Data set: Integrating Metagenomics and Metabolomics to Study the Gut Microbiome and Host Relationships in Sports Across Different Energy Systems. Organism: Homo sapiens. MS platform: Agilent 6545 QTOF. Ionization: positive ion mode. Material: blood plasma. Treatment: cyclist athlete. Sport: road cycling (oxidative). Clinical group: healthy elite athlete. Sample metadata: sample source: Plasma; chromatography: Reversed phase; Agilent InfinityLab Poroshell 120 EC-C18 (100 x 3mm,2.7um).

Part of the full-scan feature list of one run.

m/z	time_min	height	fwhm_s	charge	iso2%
536.167	17.75	3.6e5	12	1	31
503.108	17.75	5.9e4	13	1	36
281.052	17.75	4.9e4	14	1	18
816.590	17.75	9.2e3	21	1	-
786.661	17.77	4.7e4	30	-	-
820.527	17.77	2.3e4	20	1	-
804.553	17.79	1.2e5	20	1	-
742.576	17.79	3.9e4	74	-	-
744.590	17.79	3.5e4	58	1	-
797.531	17.79	1.0e4	24	-	-
782.574	17.80	1.2e6	34	1	-
784.586	17.80	6.1e5	32	-	-
794.608	17.80	9.3e4	30	1	-
833.589	17.80	1.5e4	26	-	-
818.607	17.80	1.4e4	87	1	-
758.639	17.82	8.6e4	24	-	-
783.638	17.82	6.7e4	30	-	-
770.600	17.82	2.6e4	98	1	-
369.352	17.85	1.4e4	37	1	-
637.469	17.87	1.2e4	6	2	-
98.961	17.89	6.6e4	22	-	-
85.942	17.89	1.3e4	31	-	-
77.941	17.89	1.2e4	29	-	-
702.215	17.89	1.1e4	7	-	-
57.935	17.90	1.5e4	19	-	-
100.957	17.93	2.5e4	22	1	18
615.456	17.95	1.4e4	8	2	-
884.498	17.95	1.3e4	19	1	-
116.972	17.97	1.1e4	28	-	-
75.946	18.00	3.1e4	27	-	-
593.443	18.05	1.1e4	10	2	-
478.330	18.07	1.3e4	22	-	-
453.784	18.96	1.8e4	38	1	7
89.940	19.07	1.7e4	95	-	-
408.787	19.07	1.1e4	33	-	-
363.789	19.07	1.0e4	59	-	-
71.929	19.11	4.1e4	78	-	-
87.924	19.42	1.1e4	57	-	-
105.935	19.47	3.2e4	72	-	-
55.935	19.47	2.1e4	72	-	-
113.964	19.47	1.8e4	51	-	-
88.932	19.50	4.6e4	53	-	-
246.862	19.50	1.3e4	25	-	-
99.948	19.52	1.2e5	54	1	-
97.953	19.52	9.7e3	49	-	-
90.948	19.54	7.1e4	65	1	1
73.945	19.54	4.3e4	73	-	-
72.937	19.55	2.6e5	63	-	-
81.938	19.55	3.9e4	53	-	-
70.942	19.55	1.9e4	58	-	-
190.872	19.55	1.3e4	50	1	-
106.942	19.58	1.4e4	61	-	-
